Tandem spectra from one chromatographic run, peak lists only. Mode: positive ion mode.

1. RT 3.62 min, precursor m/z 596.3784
70.0331 Th, 9
84.0503 Th, 10
86.0671 Th, 33
87.0155 Th, 15
89.0304 Th, 40
102.0405 Th, 27
110.0442 Th, 9
116.0454 Th, 8
120.0551 Th, 94
124.0547 Th, 19
129.0772 Th, 38
130.0807 Th, 10
131.0459 Th, 9
133.0613 Th, 100
134.0656 Th, 8
136.0530 Th, 13
146.0406 Th, 12
146.0694 Th, 14
155.0774 Th, 27
166.0657 Th, 11
177.0920 Th, 66
195.0942 Th, 9
199.1088 Th, 16
211.1270 Th, 12
213.1073 Th, 8
215.1210 Th, 14
221.1205 Th, 20
229.1400 Th, 17
245.1022 Th, 8
263.1223 Th, 12
313.1429 Th, 26
593.3066 Th, 11
594.2655 Th, 11
594.3020 Th, 13
594.3431 Th, 9
596.3775 Th, 15

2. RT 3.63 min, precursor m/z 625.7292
89.0305 Th, 13
102.0400 Th, 4
120.0545 Th, 5
124.0558 Th, 5
129.0770 Th, 7
133.0619 Th, 28
155.0770 Th, 6
177.0928 Th, 15
221.1212 Th, 8
540.0059 Th, 12
541.0042 Th, 5
622.0293 Th, 89
623.0326 Th, 100
624.0367 Th, 15

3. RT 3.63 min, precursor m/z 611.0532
70.0325 Th, 16
72.0499 Th, 14
84.0133 Th, 15
84.0506 Th, 13
86.0669 Th, 38
89.0318 Th, 56
102.0416 Th, 23
110.0454 Th, 24
120.0539 Th, 54
124.0559 Th, 33
129.0773 Th, 69
133.0623 Th, 100
155.0795 Th, 30
156.0560 Th, 14
166.0668 Th, 18
173.0710 Th, 13
177.0930 Th, 49
182.0627 Th, 13
211.1267 Th, 15
213.1057 Th, 18
221.1215 Th, 24
226.0988 Th, 13
229.1374 Th, 23
241.1121 Th, 14
243.1033 Th, 17
263.1275 Th, 17
302.1339 Th, 13
305.1393 Th, 14
322.1593 Th, 15
349.1588 Th, 14
364.1830 Th, 14
608.2613 Th, 19
608.3025 Th, 18
609.2437 Th, 19
609.3027 Th, 29
609.3714 Th, 26

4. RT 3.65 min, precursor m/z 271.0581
103.0273 Th, 6
105.0429 Th, 13
140.0260 Th, 5
142.0422 Th, 9
155.0386 Th, 4
167.0399 Th, 37
168.0422 Th, 6
169.0553 Th, 22
170.0587 Th, 4
181.0563 Th, 8
185.0510 Th, 25
195.0367 Th, 66
196.0393 Th, 5
197.0527 Th, 7
213.0490 Th, 7
225.0499 Th, 52
226.0517 Th, 7
229.0428 Th, 4
243.0614 Th, 100
244.0638 Th, 12
271.0569 Th, 6

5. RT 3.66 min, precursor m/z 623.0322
86.0669 Th, 8
120.0553 Th, 6
129.0784 Th, 9
136.0512 Th, 4
229.1382 Th, 4
289.9320 Th, 6
290.9162 Th, 5
331.9421 Th, 9
351.9524 Th, 10
393.9648 Th, 15
413.9692 Th, 12
415.9662 Th, 11
455.9830 Th, 16
457.9784 Th, 5
475.9897 Th, 17
477.9853 Th, 30
540.0042 Th, 93
541.0082 Th, 10
558.0146 Th, 26
623.0314 Th, 100

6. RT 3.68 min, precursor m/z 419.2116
84.0511 Th, 12
86.0658 Th, 25
110.0448 Th, 17
112.0500 Th, 10
120.0535 Th, 23
129.0766 Th, 32
130.0423 Th, 10
144.0585 Th, 13
156.0517 Th, 11
159.0703 Th, 13
163.0284 Th, 11
168.0593 Th, 9
184.0532 Th, 10
185.0557 Th, 13
193.0794 Th, 10
219.0949 Th, 14
221.1131 Th, 16
222.0367 Th, 10
245.1168 Th, 9
269.1606 Th, 12
271.1291 Th, 11
273.1143 Th, 13
275.1623 Th, 29
297.0771 Th, 12
299.1289 Th, 14
303.1220 Th, 12
307.1114 Th, 15
321.1733 Th, 20
327.1978 Th, 11
353.1433 Th, 14
355.1907 Th, 12
357.2081 Th, 12
373.2027 Th, 32
374.2065 Th, 13
401.1953 Th, 12
419.2106 Th, 100

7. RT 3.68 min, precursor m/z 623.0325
84.0515 Th, 3
86.0668 Th, 4
120.0550 Th, 4
129.0782 Th, 7
289.9311 Th, 3
331.9451 Th, 6
351.9517 Th, 5
393.9625 Th, 12
413.9724 Th, 9
415.9645 Th, 8
455.9823 Th, 13
457.9787 Th, 4
475.9887 Th, 13
477.9853 Th, 25
540.0034 Th, 70
541.0095 Th, 8
558.0161 Th, 27
620.3391 Th, 4
623.0319 Th, 100

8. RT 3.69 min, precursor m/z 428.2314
70.0333 Th, 24
84.0502 Th, 15
86.0667 Th, 23
91.0257 Th, 4
110.0443 Th, 10
112.0604 Th, 6
116.0448 Th, 6
120.0550 Th, 18
124.0503 Th, 4
129.0767 Th, 25
136.0517 Th, 6
144.0594 Th, 4
152.0471 Th, 7
154.1329 Th, 5
156.0587 Th, 7
157.0852 Th, 4
170.0745 Th, 6
172.0540 Th, 5
183.1258 Th, 5
186.0733 Th, 6
188.0746 Th, 6
195.0939 Th, 7
197.1101 Th, 7
198.1312 Th, 12
203.0843 Th, 100
204.0870 Th, 5
209.0735 Th, 5
209.1139 Th, 5
211.1282 Th, 23
249.0945 Th, 6
258.1131 Th, 5
266.1145 Th, 8
269.1109 Th, 5
425.1981 Th, 6
426.2163 Th, 5
426.2518 Th, 6

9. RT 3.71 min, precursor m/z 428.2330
70.0335 Th, 39
84.0516 Th, 11
86.0660 Th, 24
110.0435 Th, 13
116.0445 Th, 6
120.0557 Th, 23
129.0775 Th, 14
130.0374 Th, 5
130.0625 Th, 6
132.0794 Th, 6
136.0531 Th, 8
144.0566 Th, 8
156.0573 Th, 8
159.0621 Th, 5
163.0917 Th, 5
168.0603 Th, 5
169.0567 Th, 6
170.0396 Th, 6
183.1336 Th, 5
184.0831 Th, 5
197.1109 Th, 7
198.1313 Th, 10
201.1060 Th, 5
203.0853 Th, 100
204.0868 Th, 10
209.1115 Th, 14
211.1265 Th, 22
213.1070 Th, 5
236.1031 Th, 5
238.0760 Th, 5
239.1247 Th, 5
249.0867 Th, 7
253.1361 Th, 6
264.0944 Th, 5
266.1135 Th, 20
267.1158 Th, 8

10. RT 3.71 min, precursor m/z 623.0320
86.0669 Th, 5
120.0545 Th, 5
129.0784 Th, 7
289.9293 Th, 4
331.9442 Th, 6
351.9526 Th, 4
393.9638 Th, 16
413.9695 Th, 7
415.9647 Th, 8
455.9836 Th, 12
457.9825 Th, 6
475.9894 Th, 15
477.9847 Th, 27
540.0037 Th, 85
541.0108 Th, 8
558.0171 Th, 21
623.0309 Th, 100

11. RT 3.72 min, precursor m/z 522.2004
70.0339 Th, 11
84.0508 Th, 16
84.9986 Th, 31
86.0676 Th, 28
97.0015 Th, 17
110.0462 Th, 14
120.0557 Th, 29
121.0581 Th, 6
127.0150 Th, 36
129.0789 Th, 35
130.0249 Th, 10
136.0502 Th, 16
145.0263 Th, 100
146.0313 Th, 8
158.0377 Th, 9
159.0695 Th, 6
163.0394 Th, 52
175.0984 Th, 11
185.1455 Th, 9
197.1075 Th, 8
207.0936 Th, 8
211.1275 Th, 8
215.1257 Th, 7
223.0565 Th, 6
223.0854 Th, 8
226.1083 Th, 8
229.1368 Th, 6
245.1147 Th, 6
259.0957 Th, 8
263.0664 Th, 7
266.1069 Th, 7
267.1003 Th, 6
325.1015 Th, 9
342.1543 Th, 7
365.0990 Th, 7
520.2396 Th, 7

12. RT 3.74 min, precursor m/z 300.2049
84.0499 Th, 4
86.0676 Th, 17
100.0480 Th, 22
123.0565 Th, 5
128.0460 Th, 100
129.0468 Th, 8
136.0536 Th, 5
142.0637 Th, 40
160.0564 Th, 4
182.0739 Th, 9
188.0718 Th, 27
188.1489 Th, 5
196.0580 Th, 5
227.1012 Th, 6
254.2004 Th, 9
300.2087 Th, 6

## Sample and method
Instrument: impact HD
Preparation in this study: Culture on ISP2 agar 4 days, extracted with 50% MeOH/water, freeze-dried and resuspended; UltiMate 3000 UPLC, Kinetex 1.7 um C18 column, Bruker Maxis Impact Q-TOF, ESI positive.
Run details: run type: medium control; medium: ISP2 agar; method: C18 reversed phase, positive ESI, Q-TOF (impact HD); extract: 50% methanol in water
Dataset: Amycolatopsis sp AA4 - small dataset
